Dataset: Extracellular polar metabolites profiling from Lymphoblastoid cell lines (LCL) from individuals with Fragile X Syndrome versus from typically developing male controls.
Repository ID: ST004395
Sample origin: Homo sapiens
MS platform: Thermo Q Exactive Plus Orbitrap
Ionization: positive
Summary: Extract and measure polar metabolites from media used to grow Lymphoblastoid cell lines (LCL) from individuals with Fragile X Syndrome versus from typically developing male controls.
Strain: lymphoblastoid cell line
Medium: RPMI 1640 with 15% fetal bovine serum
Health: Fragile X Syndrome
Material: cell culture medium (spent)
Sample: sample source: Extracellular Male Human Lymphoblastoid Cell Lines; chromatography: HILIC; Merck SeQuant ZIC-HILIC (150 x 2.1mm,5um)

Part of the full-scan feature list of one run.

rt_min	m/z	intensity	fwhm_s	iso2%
6.73	116.083	2.9e5	9	-
6.73	145.097	1.3e5	16	-
6.73	297.079	9.5e4	17	-
6.76	220.093	2.0e5	17	-
6.76	403.425	1.8e5	20	-
6.76	327.158	1.6e5	20	-
6.76	575.128	1.6e5	22	-
6.76	97.084	1.5e5	189	-
6.76	170.096	1.2e5	13	-
6.76	138.066	1.0e5	48	-
6.76	188.111	7.7e4	10	-
6.78	79.042	2.6e5	20	-
6.78	152.082	2.5e5	17	-
6.78	412.129	1.2e5	6	-
6.78	284.331	1.0e5	24	-
6.78	154.134	8.9e4	42	-
6.78	215.139	7.8e4	23	-
6.80	309.035	3.5e5	11	-
6.80	287.053	2.7e5	14	-
6.80	283.132	1.9e5	16	-
6.80	311.030	1.4e5	13	-
6.80	185.103	1.3e5	14	-
6.80	294.129	1.3e5	13	-
6.80	175.119	1.2e5	22	-
6.80	108.081	7.1e4	11	-
6.83	98.060	3.1e5	16	-
6.83	289.049	1.5e5	13	-
6.83	182.092	1.3e5	19	-
6.83	253.115	1.2e5	13	-
6.83	257.128	1.1e5	14	-
6.85	71.063	2.6e5	13	-
6.85	273.108	2.0e5	24	-
6.85	160.097	1.7e5	19	-
6.85	171.089	1.6e5	11	-
6.85	169.017	1.5e5	21	-
6.85	231.134	1.1e5	13	-
6.85	94.045	1.0e5	11	-
6.85	97.056	7.7e4	19	-
6.85	194.048	7.6e4	11	-
6.88	211.105	3.0e5	11	-
6.88	244.097	2.7e5	19	-
6.88	445.163	2.2e5	14	-
6.88	254.043	2.1e5	13	-
6.88	390.148	1.7e5	14	-
6.88	142.086	1.7e5	14	-
6.88	146.092	1.6e5	10	-
6.88	192.074	1.4e5	16	-
6.88	82.014	1.3e5	33	-
6.88	320.053	9.3e4	11	-
6.88	227.139	8.0e4	7	-
6.88	164.128	7.5e4	19	-
6.90	337.178	3.7e5	20	-
6.90	95.049	3.4e5	13	-
6.90	137.107	1.8e5	33	-
6.90	126.091	1.8e5	22	-
6.90	140.126	1.5e5	114	-
6.90	434.176	1.4e5	13	-
6.90	353.063	1.3e5	13	-
6.90	119.078	1.2e5	16	-
6.90	502.315	1.0e5	11	-
6.90	307.064	8.3e4	13	-
6.92	183.078	1.6e5	50	-
6.92	70.069	1.6e5	10	-
6.92	128.143	1.6e5	56	-
6.92	375.045	1.6e5	14	-
6.92	115.050	1.3e5	11	-
6.92	143.118	1.0e5	26	-
6.92	204.063	9.5e4	9	-
6.92	185.128	6.4e4	12	-
6.92	215.139	6.3e4	29	-
6.95	118.065	3.3e5	17	-
6.95	277.089	2.9e5	13	-
6.95	109.076	2.6e5	23	-
6.95	121.065	1.5e5	16	-
6.95	236.072	1.4e5	23	-
6.95	167.081	1.1e5	93	-
6.95	120.081	9.6e4	49	-
6.95	531.350	8.9e4	36	-
6.95	223.049	8.0e4	10	-
6.95	137.082	7.9e4	34	-
6.95	153.066	7.0e4	7	-
6.97	126.103	2.6e5	20	-
6.97	116.081	1.7e5	6	-
6.97	142.123	1.3e5	77	-
6.97	152.070	1.0e5	27	-
6.97	120.102	9.2e4	7	-
6.97	302.159	8.8e4	6	-
6.97	127.123	8.2e4	24	-
6.97	286.103	6.5e4	7	-
6.97	81.070	5.5e4	36	-
6.99	126.066	1.1e5	52	-
6.99	122.096	9.0e4	10	-
6.99	163.075	6.4e4	50	-
6.99	172.169	4.9e4	56	-
7.02	134.081	1.9e5	29	-
7.02	153.041	1.0e5	9	-
7.02	156.149	8.8e4	29	-
7.02	151.087	7.9e4	7	-
7.02	166.097	7.9e4	26	-
7.02	190.122	6.2e4	6	-
7.02	271.143	4.7e4	9	-
7.02	181.133	4.6e4	13	-
7.04	160.108	1.0e5	16	-
7.04	198.017	9.3e4	82	-
7.04	154.097	8.5e4	10	-
7.04	133.105	8.4e4	60	-
7.04	150.055	7.0e4	59	-
7.04	181.014	6.3e4	13	-
7.04	110.097	6.3e4	22	-
7.04	225.098	5.8e4	17	-
7.04	279.101	5.2e4	6	-
7.04	104.037	4.8e4	17	-
7.04	193.108	4.5e4	10	-
7.04	107.061	4.3e4	9	-
7.04	173.056	3.7e4	6	-
7.07	128.954	3.3e5	12	-
7.07	125.038	1.9e5	93	-
7.07	124.041	1.6e5	19	-
7.07	161.092	1.1e5	16	-
7.07	144.927	8.5e4	7	-
7.07	141.051	8.2e4	26	-
7.07	71.050	5.8e4	37	-
7.07	186.008	4.7e4	45	-
7.09	181.008	1.4e5	12	-
7.09	89.108	9.1e4	12	-
7.09	277.199	7.9e4	62	-
7.09	177.001	5.5e4	6	-
7.09	75.094	5.4e4	29	-
7.09	200.012	4.6e4	14	-
7.12	233.063	1.2e5	9	-
7.12	141.983	9.2e4	23	-
7.12	119.086	8.8e4	58	-
7.12	333.168	5.0e4	7	-
7.12	186.112	3.8e4	17	-
7.14	287.080	3.2e5	13	-
7.14	413.083	1.8e5	16	-
7.14	169.133	7.3e4	30	-
7.14	261.121	7.2e4	13	-
7.14	281.029	6.7e4	11	-
7.14	260.073	6.7e4	12	-
7.14	165.068	5.5e4	13	-
7.14	149.082	4.9e4	56	-
7.14	134.060	4.8e4	13	-
7.14	244.066	4.6e4	10	-
7.14	236.149	4.4e4	13	-
7.14	109.101	3.8e4	9	-
7.16	165.051	1.8e5	13	-
7.16	136.087	1.0e5	27	-
7.16	139.086	9.2e4	29	-
7.16	88.112	7.2e4	60	-
7.16	233.149	5.9e4	11	-
7.16	124.024	5.4e4	11	-
7.16	184.108	4.4e4	10	-
7.16	116.962	4.0e4	11	-
7.16	213.159	3.9e4	12	-
7.16	181.097	3.8e4	10	-
7.16	404.428	3.7e4	12	-
7.19	202.082	3.6e5	14	-
7.19	392.192	1.8e5	13	-
7.19	113.071	1.4e5	96	-
7.19	200.184	8.9e4	70	-
7.19	136.048	7.5e4	7	-
7.19	216.123	6.9e4	23	-
7.19	519.370	6.0e4	24	-
7.19	173.092	5.6e4	14	-
7.19	159.157	4.9e4	53	-
7.19	132.981	4.7e4	13	-
7.19	241.179	4.4e4	16	-
7.19	183.160	4.1e4	43	-
7.19	184.045	4.0e4	7	-
7.21	102.092	2.7e5	23	-
7.21	194.117	1.8e5	136	-
7.21	154.086	1.5e5	24	-
7.21	198.112	1.3e5	17	-
7.21	249.108	1.1e5	14	-
7.21	177.051	8.7e4	17	-
7.21	190.050	8.5e4	14	-
7.21	210.196	7.3e4	33	-
7.21	165.138	7.2e4	26	-
7.21	148.087	6.5e4	29	-
7.21	153.138	5.7e4	14	-
7.21	169.097	5.0e4	20	-
7.21	121.040	4.7e4	9	-
7.21	165.102	4.1e4	45	-
7.24	163.109	2.2e5	11	-
7.24	267.173	1.7e5	29	-
7.24	180.102	1.6e5	20	-
7.24	138.055	1.4e5	27	-
7.24	148.042	1.3e5	16	-
7.24	708.510	1.3e5	36	-
7.24	126.895	1.1e5	22	-
7.24	390.105	1.1e5	16	-
7.24	103.039	9.7e4	11	-
7.24	124.897	9.1e4	26	-
7.24	428.275	8.6e4	26	-
7.24	89.071	7.6e4	58	-
7.24	115.095	7.0e4	63	-
7.24	222.097	6.5e4	26	-
7.24	259.190	6.0e4	45	-
7.24	150.091	5.0e4	35	-
7.24	153.066	4.3e4	32	-
7.26	314.084	1.5e5	13	-
7.26	186.076	1.0e5	22	-
7.26	378.248	8.1e4	7	-
7.26	224.111	7.6e4	36	-
7.26	198.087	6.7e4	30	-
7.26	416.181	5.9e4	9	-
7.26	237.196	4.7e4	27	-
7.26	326.378	3.6e4	10	-
7.28	391.101	3.7e5	16	-
7.28	174.957	2.0e5	20	-
7.28	337.160	1.4e5	13	-
7.28	238.071	1.3e5	11	-
7.28	217.979	8.2e4	17	-
7.28	190.118	7.0e4	14	-
7.28	178.107	6.3e4	55	-
7.28	81.058	5.0e4	6	-
7.28	226.071	4.4e4	10	-
7.28	226.107	4.1e4	20	-
7.31	197.089	3.5e5	11	-
7.31	242.066	1.4e5	11	-
7.31	188.035	1.3e5	11	-
7.31	216.981	8.6e4	37	-
7.31	239.016	7.5e4	14	-
7.31	407.075	6.5e4	10	-
7.31	368.424	5.9e4	24	-
7.31	248.132	5.7e4	11	-
7.31	385.128	5.3e4	10	-
7.31	173.047	4.8e4	14	-
7.31	241.118	4.7e4	9	-
7.31	260.058	4.3e4	7	-
7.31	192.102	3.2e4	10	-
7.33	145.049	2.3e5	19	-
7.33	147.022	1.9e5	13	-
7.33	97.029	1.3e5	17	-
7.33	163.060	7.7e4	11	-
7.33	219.071	5.3e4	7	-
7.33	261.988	4.7e4	24	-
7.33	663.452	4.6e4	40	-
7.33	171.049	4.0e4	13	-
7.33	154.123	3.7e4	24	-
7.35	180.086	3.9e5	17	-
7.35	85.029	2.6e5	14	-
7.35	115.087	1.3e5	37	-
7.35	280.043	9.7e4	16	-
7.35	226.128	9.0e4	10	-
7.35	197.128	8.4e4	19	-
7.35	74.024	7.4e4	10	-
7.35	216.195	6.7e4	24	-
7.35	384.149	6.5e4	7	-
7.35	75.027	6.4e4	7	-
7.35	758.219	5.8e4	50	-
7.35	167.118	5.3e4	37	-
7.35	205.090	5.2e4	17	-
7.35	99.044	5.0e4	14	-
7.35	200.201	5.0e4	43	-
7.35	160.152	4.9e4	53	-
7.35	136.062	4.8e4	30	-
7.35	313.175	4.2e4	45	-
7.35	109.029	4.2e4	7	-
7.35	244.118	3.7e4	10	-
7.35	147.973	3.5e4	13	-
7.35	181.133	3.3e4	16	-
7.38	149.027	3.9e5	10	-
7.38	386.145	2.2e5	10	-
7.38	127.039	1.9e5	16	-
7.38	226.082	1.9e5	11	-
7.38	156.102	1.7e5	14	-
7.38	279.118	1.1e5	7	-
7.38	169.036	1.1e5	9	-
7.38	518.151	8.6e4	7	-
7.38	91.123	7.0e4	14	-
7.38	171.089	6.7e4	20	-
7.38	279.093	6.4e4	68	-
7.38	330.102	6.3e4	9	-
7.38	385.149	5.8e4	7	-
7.38	127.099	5.4e4	20	-
7.38	236.149	4.7e4	17	-
7.38	275.069	3.8e4	10	-
7.38	104.024	3.4e4	11	-
7.38	230.102	3.2e4	10	-
7.38	100.040	3.2e4	33	-
7.40	127.050	1.3e5	14	-
7.40	247.057	8.9e4	10	-
7.40	213.094	7.6e4	40	-
7.40	178.086	5.2e4	37	-
7.40	302.070	4.7e4	7	-
7.40	155.081	4.7e4	24	-
7.40	246.108	4.4e4	9	-
7.40	105.074	3.7e4	6	-
7.43	191.057	2.0e5	17	-
7.43	416.193	1.8e5	10	-
7.43	212.104	8.1e4	13	-
7.43	111.020	6.8e4	50	-
7.43	98.984	5.3e4	33	-
7.43	246.112	4.4e4	23	-
7.43	168.102	3.4e4	17	-
7.43	196.107	3.3e4	19	-
7.43	486.292	3.0e4	10	-
7.45	256.092	9.8e4	14	-
7.45	146.060	8.4e4	22	-
7.45	147.076	5.9e4	27	-
7.45	159.051	4.2e4	13	-
7.45	210.079	3.8e4	6	-
7.47	419.138	7.1e4	14	-
7.47	215.094	5.0e4	32	-
7.47	605.061	2.8e4	10	-
7.47	121.065	2.8e4	9	-
7.50	276.144	1.2e5	14	-
7.50	196.007	4.7e4	17	-
7.50	389.056	4.3e4	10	-
7.50	81.034	3.8e4	14	-
7.50	178.035	3.4e4	23	-
7.50	104.037	3.2e4	12	-
7.52	442.059	1.1e5	13	-
7.52	212.084	1.0e5	20	-
7.52	212.087	9.9e4	14	-
7.52	503.050	9.7e4	13	-
7.52	179.126	9.4e4	58	-
7.52	707.074	4.3e4	9	-
7.52	190.082	3.0e4	7	-
7.55	713.066	3.7e5	13	-
7.55	446.053	3.3e5	13	-
7.55	715.063	3.0e5	13	-
7.55	499.056	2.4e5	14	-
7.55	336.053	1.8e5	14	-
7.55	501.053	1.8e5	13	-
7.55	285.046	1.6e5	14	-
7.55	393.050	1.1e5	12	-
7.55	214.099	1.1e5	33	-
7.55	205.061	9.5e4	22	-
7.55	450.047	8.9e4	12	-
7.55	719.056	7.3e4	12	-
7.55	495.062	7.1e4	12	-
7.55	181.037	5.7e4	10	-
7.55	552.059	3.7e4	7	-
7.55	192.065	2.6e4	10	-
7.57	338.050	3.8e5	12	-
7.57	444.056	3.1e5	12	-
7.57	711.069	3.1e5	13	-
7.57	340.047	3.0e5	13	-
7.57	448.050	2.1e5	13	-
7.57	497.059	2.0e5	13	-
7.57	177.043	1.8e5	14	-
7.57	179.040	1.7e5	12	-
7.57	717.060	1.6e5	13	-
7.57	709.072	1.6e5	13	-
7.57	342.044	1.4e5	12	-
7.57	283.049	1.1e5	13	-
7.57	287.044	9.0e4	14	-
7.57	395.047	5.8e4	10	-
7.57	154.980	4.8e4	13	-
7.57	607.059	3.5e4	7	-
7.59	183.086	2.1e5	12	-
7.59	262.128	1.9e5	12	-
7.59	391.053	1.2e5	12	-
7.59	147.065	1.0e5	12	-
7.59	287.059	8.7e4	14	-
7.59	304.086	8.6e4	13	-
7.59	373.150	7.1e4	9	-
7.59	165.076	6.6e4	14	-
7.59	194.010	5.5e4	19	-
7.59	289.041	3.1e4	10	-
7.59	251.038	2.9e4	9	-
7.62	129.055	2.0e5	14	-
7.62	130.050	1.5e5	34	-
7.62	418.208	1.4e5	13	-
7.62	111.044	1.2e5	14	-
7.62	264.053	1.1e5	24	-
7.62	87.044	9.3e4	32	-
7.62	83.050	8.6e4	17	-
7.62	264.107	8.3e4	13	-
7.62	152.983	6.2e4	16	-
7.62	417.212	4.3e4	10	-
7.62	113.046	3.8e4	19	-
7.62	113.035	2.9e4	12	-
7.62	137.046	2.9e4	10	-
7.64	282.118	1.7e5	14	-
7.64	332.117	1.6e5	17	-
7.64	82.945	5.8e4	39	-
7.64	243.029	5.5e4	12	-
7.64	192.087	3.9e4	6	-
7.64	262.073	3.8e4	27	-
7.64	159.076	3.4e4	9	-
7.64	130.154	3.0e4	13	-
7.67	252.107	1.9e5	9	-
7.67	241.032	1.6e5	13	-
7.67	182.033	1.5e5	29	-
7.67	286.139	1.5e5	19	-
7.67	337.160	1.4e5	9	-
7.67	283.140	1.4e5	12	-
7.67	182.085	1.1e5	13	-
7.67	141.006	1.0e5	27	-
7.67	184.030	8.2e4	26	-
7.67	188.103	5.3e4	13	-
7.67	143.004	4.6e4	27	-
7.67	368.424	3.7e4	13	-
7.67	120.056	3.5e4	19	-
7.67	103.123	3.2e4	7	-
7.67	134.071	2.9e4	17	-
